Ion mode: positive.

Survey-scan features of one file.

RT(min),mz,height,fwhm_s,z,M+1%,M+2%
11.44,1571.700,1.8e1,3,-,-,-
11.44,231.217,1.6e1,3,-,-,-
11.45,956.570,4.4e1,5,-,-,-
11.45,563.183,3.9e1,5,-,-,-
11.45,410.208,3.3e1,4,-,-,-
11.45,403.157,2.4e1,5,-,-,-
11.45,370.168,2.3e1,3,-,-,-
11.45,473.163,2.2e1,7,-,-,-
11.45,1459.843,2.1e1,5,-,-,-
11.45,525.222,1.6e1,5,-,-,-
11.46,955.593,6.8e1,4,-,-,-
11.46,1038.490,2.7e1,6,-,-,-
11.46,532.218,2.5e1,3,2,68,-
11.46,1036.463,2.3e1,7,-,-,-
11.46,546.203,1.5e1,4,-,-,-
11.47,392.189,3.0e1,4,-,-,-
11.47,500.282,2.4e1,5,-,-,-
11.47,281.097,2.1e1,4,-,-,-
11.48,1067.460,3.5e1,2,-,-,-
11.48,540.763,5.2e1,6,-,-,-
11.48,413.216,3.3e1,8,-,-,-
11.48,113.018,1.7e1,35,-,-,-
11.48,520.557,1.7e1,5,-,-,-
11.49,540.753,4.7e1,4,-,-,-
11.49,1027.611,3.9e1,3,-,-,-
11.49,467.128,3.2e1,2,-,-,-
11.49,539.256,2.4e1,4,-,-,-
11.50,288.633,4.4e1,9,-,-,-
11.50,539.757,2.8e1,4,-,-,-
11.50,100.509,2.0e1,4,-,-,-
11.50,550.293,1.8e1,5,-,-,-
11.51,548.301,6.2e1,7,-,-,-
11.51,619.267,3.3e1,4,-,-,-
11.51,520.887,2.2e1,4,-,-,-
11.51,1078.509,2.1e1,6,-,-,-
11.51,1077.524,1.9e1,5,-,-,-
11.51,568.217,1.7e1,3,-,-,-
11.51,526.779,1.5e1,5,-,-,-
11.52,287.634,6.1e1,7,-,-,-
11.52,141.965,2.9e1,5,-,-,-
11.52,240.108,2.8e1,5,-,-,-
11.52,1080.512,2.7e1,4,-,-,-
11.52,278.628,2.0e1,5,-,-,-
11.52,461.297,1.7e1,3,-,-,-
11.53,543.319,3.5e1,5,-,-,-
11.53,289.629,2.5e1,4,-,-,-
11.54,1057.614,3.6e1,4,-,-,-
11.55,1056.624,6.1e1,3,-,-,-
11.55,596.314,4.9e1,7,-,-,-
11.55,632.202,4.6e1,7,-,-,-
11.55,619.253,3.8e1,6,-,-,-
11.55,423.279,3.7e1,4,-,-,-
11.55,184.992,1.9e1,6,-,-,-
11.55,535.243,1.6e1,5,-,-,-
11.56,561.281,5.8e1,5,-,-,-
11.56,539.291,4.1e1,6,-,-,-
11.56,1075.513,1.9e1,3,-,-,-
11.56,574.259,1.8e1,10,-,-,-
11.56,617.244,1.7e1,3,-,-,-
11.56,577.241,1.5e1,4,-,-,-
11.57,544.289,5.4e1,5,2,86,-
11.57,571.245,5.1e1,7,1,48,-
11.57,553.283,5.0e1,6,-,-,-
11.57,405.270,3.2e1,5,1,35,-
11.57,471.245,2.7e1,4,-,-,-
11.57,1152.549,2.1e1,4,-,-,-
11.57,269.183,1.9e1,4,-,-,-
11.58,515.329,5.4e1,7,-,-,-
11.58,1147.523,3.3e1,3,-,-,-
11.58,601.262,2.7e1,6,-,-,-
11.58,547.800,2.4e1,8,-,-,-
11.59,515.323,6.5e1,5,1,39,-
11.59,569.247,6.0e1,8,-,-,-
11.59,262.233,3.9e1,6,-,-,-
11.59,1149.522,3.4e1,6,-,-,-
11.59,545.278,3.3e1,4,-,-,-
11.59,287.131,2.8e1,8,-,-,-
11.59,100.510,2.7e1,9,-,-,-
11.59,406.183,2.4e1,7,-,-,-
11.59,802.942,1.8e1,4,-,-,-
11.59,229.147,1.8e1,6,-,-,-
11.59,546.786,4.9e1,5,-,-,-
11.59,619.271,3.2e1,3,-,-,-
11.59,511.261,3.0e1,5,-,-,-
11.59,548.802,1.7e1,3,-,-,-
11.60,545.788,5.5e1,5,-,-,-
11.60,534.355,2.6e1,4,-,-,-
11.60,492.321,2.0e1,5,-,-,-
11.61,581.296,3.7e1,4,-,-,-
11.61,636.220,2.1e1,4,-,-,-
11.61,492.313,1.5e1,5,-,-,-
11.61,143.968,1.5e1,5,-,-,-
11.62,287.127,2.2e1,3,-,-,-
11.63,139.993,2.9e1,17,-,-,-
11.63,570.239,2.0e1,5,-,-,-
11.64,423.275,1.9e1,5,-,-,-
11.64,243.218,3.1e1,4,-,-,-
11.65,544.281,1.7e1,5,-,-,-
11.66,511.270,1.9e1,3,-,-,-
11.68,141.965,4.0e1,15,-,-,-
